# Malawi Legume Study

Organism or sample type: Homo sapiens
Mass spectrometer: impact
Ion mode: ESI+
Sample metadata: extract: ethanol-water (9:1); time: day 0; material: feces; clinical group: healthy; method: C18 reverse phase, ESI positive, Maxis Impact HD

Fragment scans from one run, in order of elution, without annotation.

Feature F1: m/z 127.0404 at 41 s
84.958 44
85.962 4
92.009 8
102.955 5
108.045 5
109.063 5
110.974 5
127.039 100

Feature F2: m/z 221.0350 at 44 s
84.954 10
86.059 8
129.032 11
143.073 11
158.101 11
172.064 8
176.051 10
176.072 8
176.107 100
184.982 12
190.961 11
201.062 9
216.970 9
221.033 17

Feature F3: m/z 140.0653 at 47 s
79.017 19
83.041 6
86.019 7
88.022 100
90.098 7
96.067 6
97.029 24
97.990 9
115.869 6
116.000 11
124.043 5
129.025 6
138.049 6
140.068 22

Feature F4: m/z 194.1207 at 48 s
79.050 7
89.056 6
107.050 7
110.108 9
119.029 5
135.043 18
140.990 7
141.049 8
161.050 6
168.036 6
170.982 11
176.117 7
188.974 8
194.117 100

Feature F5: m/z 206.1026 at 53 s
117.062 5
118.062 12
119.061 5
142.065 4
144.080 13
146.059 26
159.051 7
159.090 16
188.071 100
189.076 12

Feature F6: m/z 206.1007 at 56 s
118.065 11
144.079 9
146.060 23
159.092 10
188.071 100
189.073 12

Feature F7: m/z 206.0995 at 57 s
118.066 12
144.080 7
146.060 35
159.092 6
170.061 6
188.071 100
189.074 15

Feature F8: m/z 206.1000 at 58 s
118.064 15
132.082 5
143.073 7
144.080 18
146.060 41
147.064 7
159.092 8
170.059 6
188.071 100
189.075 14

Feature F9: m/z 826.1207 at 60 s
168.001 9
188.067 12
205.067 9
205.096 37
374.943 12
451.217 10
464.847 10
477.993 13
577.996 13
618.435 9
621.538 9
622.030 100
623.034 14
664.990 12

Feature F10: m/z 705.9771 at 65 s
410.079 9
438.917 9
536.589 11
554.606 9
573.844 9
588.944 11
591.135 10
599.519 11
602.032 10
605.449 10
643.921 13
644.012 100
645.005 24
705.978 31

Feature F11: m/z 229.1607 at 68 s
86.096 52
116.069 100
117.072 10
134.995 8
136.958 6
169.017 4
174.046 5
181.946 10
181.984 4
186.952 9
204.960 6
209.011 5
209.068 8
218.979 4

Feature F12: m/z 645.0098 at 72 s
223.061 17
242.920 17
382.030 16
404.935 17
444.990 21
480.415 22
502.805 19
529.924 19
569.383 23
573.494 19
612.845 17
625.229 18
641.549 22
645.013 100

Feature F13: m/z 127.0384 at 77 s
84.958 77
101.060 6
102.970 13
109.075 6
120.969 7
120.988 7
127.040 100

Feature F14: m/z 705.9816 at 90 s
144.014 12
338.107 8
372.383 11
378.844 8
394.918 10
396.968 10
424.657 7
447.163 10
496.089 7
524.982 11
528.801 8
644.011 100
645.014 28
705.978 17

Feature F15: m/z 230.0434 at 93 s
97.992 7
100.078 11
118.086 8
140.991 9
163.937 11
183.070 10
191.921 12
191.972 8
196.130 8
207.919 9
218.013 8
222.004 9
224.025 13
230.044 100

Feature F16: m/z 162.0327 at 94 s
78.041 47
85.029 43
114.025 63
116.048 76
134.060 82
135.065 65
139.036 43
144.043 53
145.035 57
145.074 35
149.020 47
157.978 57
162.033 100

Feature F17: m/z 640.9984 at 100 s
224.955 97
225.000 73
231.051 82
267.167 73
284.999 79
301.218 73
364.260 94
375.252 82
419.454 73
456.251 73
489.441 100
491.825 97
561.919 97
602.029 97

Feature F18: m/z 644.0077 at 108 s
287.265 4
321.878 4
367.408 4
432.378 4
458.472 3
463.049 3
477.804 4
506.522 4
518.501 5
584.858 4
585.987 4
593.933 4
640.998 13
644.009 100

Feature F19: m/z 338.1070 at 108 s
146.057 33
188.083 22
192.047 18
198.065 17
241.031 22
251.973 16
260.041 19
275.151 21
279.174 16
288.061 16
294.963 17
313.182 22
317.046 18
338.108 100

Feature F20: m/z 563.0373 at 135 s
271.031 12
293.015 100
294.018 15
295.016 5
363.007 7

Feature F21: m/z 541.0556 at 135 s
156.011 36
157.018 6
271.032 100
272.036 5
273.035 13
344.998 4

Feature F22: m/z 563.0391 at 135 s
153.064 11
271.035 11
281.823 9
293.014 100
294.016 20
295.016 10
302.954 7
311.025 14
344.998 15
363.011 7
427.450 9
441.442 6
511.151 9
561.060 6

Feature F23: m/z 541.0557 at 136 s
156.012 40
271.032 100
272.036 12
273.031 15
290.016 9
364.966 9
394.915 10
424.506 8
429.791 11
471.479 10
482.583 11
491.483 8
509.889 11
520.989 10

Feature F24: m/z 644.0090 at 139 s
138.053 4
207.956 6
251.865 5
337.218 4
367.868 5
408.002 3
425.071 5
430.124 5
510.813 4
563.342 4
602.028 4
622.755 4
641.015 13
644.009 100

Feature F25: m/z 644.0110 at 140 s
101.076 8
132.985 7
217.121 8
267.919 8
323.934 8
359.103 8
529.732 10
546.787 8
559.120 9
602.043 11
640.295 9
641.030 9
641.260 8
644.011 100

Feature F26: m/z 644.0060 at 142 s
160.060 7
250.142 10
269.985 10
343.106 8
353.331 9
383.468 8
384.966 8
529.893 11
564.370 9
583.465 8
587.957 9
622.930 8
641.013 10
644.013 100

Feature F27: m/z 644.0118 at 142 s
330.871 6
371.096 6
436.078 6
450.108 6
455.480 7
461.886 9
502.335 6
530.632 6
557.307 6
558.510 7
565.616 7
568.655 6
641.818 7
644.010 100

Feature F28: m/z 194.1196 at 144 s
135.044 52
136.953 10
149.043 6
152.003 6
163.183 10
170.056 6
170.970 11
171.027 7
173.027 9
174.054 8
183.040 6
184.019 7
185.023 8
194.118 100

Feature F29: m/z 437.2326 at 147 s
86.095 8
213.123 8
220.053 10
238.038 8
245.936 15
281.020 8
281.083 9
289.697 8
289.952 9
310.153 9
310.737 10
328.957 14
368.408 10
437.236 100

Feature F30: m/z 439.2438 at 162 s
119.049 21
147.043 42
148.052 12
149.058 11
204.096 48
216.272 14
237.131 14
275.176 28
292.203 100
293.201 27
316.038 12
333.397 13
397.032 12
439.245 28

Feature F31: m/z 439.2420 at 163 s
116.070 7
119.048 18
146.164 7
147.044 50
148.046 7
201.056 7
204.101 40
221.130 9
275.172 17
276.178 9
292.163 6
292.201 100
293.207 14
439.245 83

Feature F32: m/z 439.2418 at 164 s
119.048 20
147.043 69
148.053 13
201.052 9
204.098 50
221.129 17
256.055 9
274.190 9
275.180 27
292.201 100
323.092 8
367.148 8
422.160 10
439.240 81

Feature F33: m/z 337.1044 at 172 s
115.084 4
119.091 5
120.080 10
176.107 4
228.096 4
235.146 4
261.170 4
262.827 3
265.155 4
282.990 3
292.968 4
293.966 5
334.065 4
337.106 100

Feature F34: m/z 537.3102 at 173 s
147.043 21
171.151 20
202.052 7
204.104 17
275.175 12
337.164 9
358.281 8
374.264 10
391.263 10
452.826 7
482.916 8
509.210 7
515.066 10
537.308 100

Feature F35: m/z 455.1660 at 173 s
140.069 11
164.076 13
228.081 12
229.081 18
297.067 9
314.092 9
317.061 12
332.098 100
333.102 38
352.371 10
370.846 9
415.443 10
419.079 9
435.784 10

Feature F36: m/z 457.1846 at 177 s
122.060 5
136.073 6
164.070 5
228.079 7
243.083 6
263.080 6
271.080 13
314.091 18
320.104 6
332.098 100
333.099 21
335.134 6
413.953 5
457.185 5

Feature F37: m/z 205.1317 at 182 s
105.032 4
126.058 4
164.984 4
178.094 3
178.123 14
181.080 3
182.033 3
188.024 3
198.004 4
205.129 100

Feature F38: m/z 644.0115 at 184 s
240.976 8
265.156 7
279.962 7
311.063 7
338.116 8
356.922 10
358.055 8
488.915 12
496.839 8
519.047 8
537.744 8
602.032 15
641.023 9
644.005 100

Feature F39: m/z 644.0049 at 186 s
86.093 9
323.093 17
351.384 11
380.021 10
385.032 10
397.131 18
532.948 15
561.415 11
566.082 13
586.844 10
602.030 10
617.237 10
641.344 15
644.009 100

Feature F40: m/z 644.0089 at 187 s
121.102 9
158.089 9
254.102 10
363.818 9
400.068 9
415.410 11
416.166 9
469.540 9
473.146 8
544.322 10
548.447 9
598.036 12
620.242 9
644.005 100

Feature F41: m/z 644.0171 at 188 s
161.900 10
192.065 8
417.137 9
426.220 8
438.799 8
447.437 9
453.094 8
553.572 10
588.876 8
590.520 8
602.023 9
628.278 9
641.012 9
644.011 100

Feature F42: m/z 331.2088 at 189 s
149.057 15
157.009 7
160.019 8
166.864 7
224.027 9
235.077 7
243.001 7
298.062 7
304.682 8
309.885 7
320.962 6
323.138 6
329.198 18
331.209 100

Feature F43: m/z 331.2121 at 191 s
97.067 7
111.112 8
149.062 14
150.063 6
189.016 10
195.992 8
210.919 6
210.966 6
243.109 6
255.116 6
282.077 6
301.125 8
306.988 8
331.211 100

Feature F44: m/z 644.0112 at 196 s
256.870 9
259.988 11
277.084 10
312.940 11
340.908 10
468.660 10
475.045 14
492.136 12
552.252 9
556.069 10
565.020 9
601.537 9
604.156 10
644.010 100

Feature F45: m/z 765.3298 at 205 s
316.870 12
325.160 13
343.161 12
444.973 12
501.189 18
519.151 11
519.199 100
520.200 30
521.204 20
566.581 12
626.839 12
641.266 17
763.332 26
765.323 29

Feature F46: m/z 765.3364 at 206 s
177.060 11
343.166 28
344.168 11
409.819 10
470.966 9
515.099 14
519.197 100
520.137 12
520.200 15
524.726 12
564.416 10
641.272 18
753.207 13
765.328 33

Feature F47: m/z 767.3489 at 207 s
207.976 11
343.160 19
438.935 9
489.034 9
489.576 9
519.093 11
519.195 100
520.203 16
544.025 12
594.247 13
641.260 11
642.253 14
765.341 56
767.346 20

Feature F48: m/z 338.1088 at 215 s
149.093 62
149.846 69
150.087 73
256.059 82
256.161 100
263.101 62
265.052 58
277.072 71
292.935 91
312.906 64
314.029 56
325.393 69
331.220 98
335.931 84

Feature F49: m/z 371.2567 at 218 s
147.077 56
171.111 52
187.096 49
237.172 62
246.164 59
247.936 55
329.739 52
343.944 47
344.327 52
346.096 47
348.218 60
349.014 97
353.245 100
354.249 99

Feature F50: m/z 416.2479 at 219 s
85.026 7
154.997 7
196.138 7
284.962 7
290.088 7
309.140 8
325.032 10
342.353 7
348.202 7
355.032 7
376.078 10
393.861 11
407.940 8
416.249 100

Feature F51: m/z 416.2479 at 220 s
103.039 9
119.084 10
163.110 11
206.907 9
239.033 9
258.120 12
277.131 10
277.203 11
279.170 10
337.228 9
357.125 11
371.054 10
399.125 10
416.248 100

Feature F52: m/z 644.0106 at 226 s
311.970 9
359.142 10
406.095 9
436.403 8
463.528 8
520.243 9
543.735 8
554.251 8
600.985 9
607.051 12
619.101 10
622.678 8
623.230 12
644.010 100

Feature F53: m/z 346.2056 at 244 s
85.030 22
109.099 9
160.121 8
200.069 13
241.977 9
253.142 11
256.155 10
272.123 9
294.132 13
295.062 9
303.187 8
336.176 11
337.115 13
346.205 100

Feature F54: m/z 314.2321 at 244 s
85.027 49
149.060 58
151.112 10
158.929 10
172.075 9
231.985 10
256.171 10
261.129 11
265.171 10
272.156 13
273.149 10
303.181 9
312.215 17
314.237 100

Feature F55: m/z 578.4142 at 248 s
199.148 12
249.051 12
290.921 10
310.913 11
319.159 11
345.963 11
394.043 10
403.048 10
438.880 12
459.223 11
499.085 11
501.979 10
529.374 10
578.421 100

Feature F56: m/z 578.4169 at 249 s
123.072 12
171.975 12
175.111 13
252.112 12
351.059 12
354.910 13
450.483 14
485.037 12
502.216 18
538.249 19
558.634 11
559.048 12
561.403 16
578.416 100

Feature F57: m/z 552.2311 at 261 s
135.080 16
201.164 14
395.226 31
413.238 57
414.236 12
414.295 14
431.249 45
432.249 14
448.983 15
493.190 34
511.207 44
529.156 13
529.219 100
530.216 49

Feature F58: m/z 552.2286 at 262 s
267.091 8
395.225 27
396.234 7
413.187 8
413.234 47
414.237 26
431.245 25
449.251 9
491.185 8
493.190 15
511.202 42
529.211 100
530.215 42
531.208 16

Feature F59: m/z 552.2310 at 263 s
395.225 15
413.237 54
414.242 17
431.247 22
432.248 11
493.188 28
494.195 12
511.202 37
512.204 15
513.229 7
529.211 100
530.223 23
531.220 19
552.223 7

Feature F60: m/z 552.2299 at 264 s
395.223 28
396.229 7
413.238 35
414.240 20
431.247 26
432.251 9
449.253 6
493.193 37
494.192 6
511.203 36
512.214 18
529.213 100
530.217 41
531.209 9
